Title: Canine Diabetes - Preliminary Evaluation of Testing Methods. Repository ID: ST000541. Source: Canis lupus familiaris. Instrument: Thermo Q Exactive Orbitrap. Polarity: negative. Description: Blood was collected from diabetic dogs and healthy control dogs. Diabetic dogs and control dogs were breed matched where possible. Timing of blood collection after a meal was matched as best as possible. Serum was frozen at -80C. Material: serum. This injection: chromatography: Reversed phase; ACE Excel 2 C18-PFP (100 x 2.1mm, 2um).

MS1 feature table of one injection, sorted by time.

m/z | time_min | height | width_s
239.0917 | 10.03 | 1.3e5 | 2
269.1395 | 10.04 | 8.6e4 | 3
88.9877 | 10.05 | 2.1e5 | 3
175.9594 | 10.05 | 1.6e5 | 85
232.9145 | 10.05 | 8.5e4 | 50
242.9432 | 10.06 | 5.0e5 | 83
347.2437 | 10.06 | 2.5e5 | 2
498.2896 | 10.06 | 1.6e5 | 4
152.9785 | 10.06 | 7.7e4 | 33
405.1916 | 10.07 | 3.5e5 | 2
395.1628 | 10.07 | 2.6e5 | 2
146.9610 | 10.07 | 1.7e5 | 84
473.1789 | 10.07 | 1.0e5 | 2
164.9272 | 10.07 | 5.2e5 | 83
178.0508 | 10.07 | 4.1e5 | 2
166.9242 | 10.07 | 1.7e5 | 83
178.9488 | 10.07 | 1.1e5 | 84
243.0329 | 10.07 | 8.5e4 | 6
134.0611 | 10.07 | 7.7e4 | 2
88.9877 | 10.08 | 2.0e5 | 1
417.1838 | 10.08 | 1.7e5 | 3
93.0074 | 10.08 | 1.1e5 | 3
415.1973 | 10.08 | 1.4e5 | 2
164.9569 | 10.08 | 8.5e4 | 52
253.0174 | 10.09 | 2.5e5 | 6
358.1044 | 10.09 | 7.2e4 | 4
158.9785 | 10.09 | 1.9e5 | 84
213.1131 | 10.10 | 9.1e4 | 4
357.1012 | 10.10 | 4.0e5 | 5
93.0074 | 10.10 | 1.1e5 | 2
304.9138 | 10.11 | 1.1e5 | 51
98.0244 | 10.13 | 6.9e4 | 7
485.1775 | 10.13 | 7.9e4 | 2
88.9877 | 10.14 | 3.4e5 | 1
88.0036 | 10.14 | 9.6e4 | 13
93.0074 | 10.14 | 1.0e5 | 3
309.1012 | 10.15 | 9.0e4 | 5
276.1272 | 10.18 | 7.5e4 | 4
93.0074 | 10.19 | 1.1e5 | 6
409.2229 | 10.22 | 1.3e5 | 2
347.2436 | 10.23 | 1.8e5 | 2
498.2895 | 10.23 | 7.2e4 | 4
275.0230 | 10.25 | 5.1e5 | 5
159.1026 | 10.25 | 1.6e5 | 4
187.0975 | 10.27 | 2.2e5 | 3
143.1077 | 10.27 | 1.7e5 | 3
138.0196 | 10.27 | 2.6e5 | 4
93.0074 | 10.28 | 1.1e5 | 2
319.1297 | 10.29 | 1.2e5 | 2
213.1131 | 10.29 | 2.4e5 | 3
88.9877 | 10.30 | 3.5e5 | 1
122.0361 | 10.30 | 1.2e5 | 2
258.9156 | 10.31 | 7.8e4 | 52
271.1548 | 10.32 | 7.5e4 | 2
225.1131 | 10.33 | 4.5e5 | 2
405.2047 | 10.33 | 5.0e5 | 2
186.0559 | 10.33 | 3.6e5 | 2
739.4635 | 10.33 | 1.8e5 | 2
499.1861 | 10.33 | 1.5e5 | 2
427.1865 | 10.33 | 1.5e5 | 2
505.2032 | 10.33 | 1.3e5 | 2
169.0865 | 10.34 | 2.8e5 | 2
325.2019 | 10.34 | 1.9e5 | 2
195.1025 | 10.34 | 1.5e5 | 2
215.1286 | 10.35 | 1.3e5 | 2
647.3434 | 10.35 | 8.2e4 | 2
88.9877 | 10.35 | 4.1e5 | 1
449.2757 | 10.38 | 1.3e5 | 2
98.0244 | 10.38 | 7.3e4 | 16
88.9877 | 10.38 | 3.5e5 | 2
88.0036 | 10.38 | 1.1e5 | 17
313.2019 | 10.38 | 8.4e4 | 2
375.1669 | 10.38 | 7.6e4 | 2
162.0560 | 10.39 | 8.6e4 | 2
225.1131 | 10.41 | 1.5e5 | 3
93.0074 | 10.41 | 1.1e5 | 9
448.3068 | 10.41 | 3.8e5 | 2
211.0975 | 10.41 | 1.1e5 | 3
215.1286 | 10.43 | 5.6e5 | 2
223.0975 | 10.43 | 8.1e4 | 3
373.1687 | 10.44 | 4.3e5 | 4
229.0537 | 10.44 | 5.6e5 | 6
248.1290 | 10.44 | 2.1e5 | 2
88.9877 | 10.45 | 3.3e5 | 3
93.0074 | 10.46 | 1.1e5 | 6
449.2756 | 10.46 | 5.9e5 | 2
439.2466 | 10.46 | 2.1e5 | 2
429.2126 | 10.47 | 9.4e4 | 2
273.0492 | 10.48 | 1.4e5 | 2
253.1080 | 10.49 | 2.6e5 | 2
301.0717 | 10.51 | 1.5e5 | 2
353.2331 | 10.52 | 2.4e5 | 2
661.3591 | 10.52 | 1.8e5 | 2
329.2331 | 10.52 | 1.4e5 | 3
287.1398 | 10.53 | 1.7e5 | 2
181.0869 | 10.54 | 5.4e5 | 3
265.0174 | 10.54 | 1.5e5 | 6
170.9442 | 10.54 | 8.5e4 | 50
310.1635 | 10.54 | 1.8e5 | 2
278.1527 | 10.54 | 6.9e4 | 2
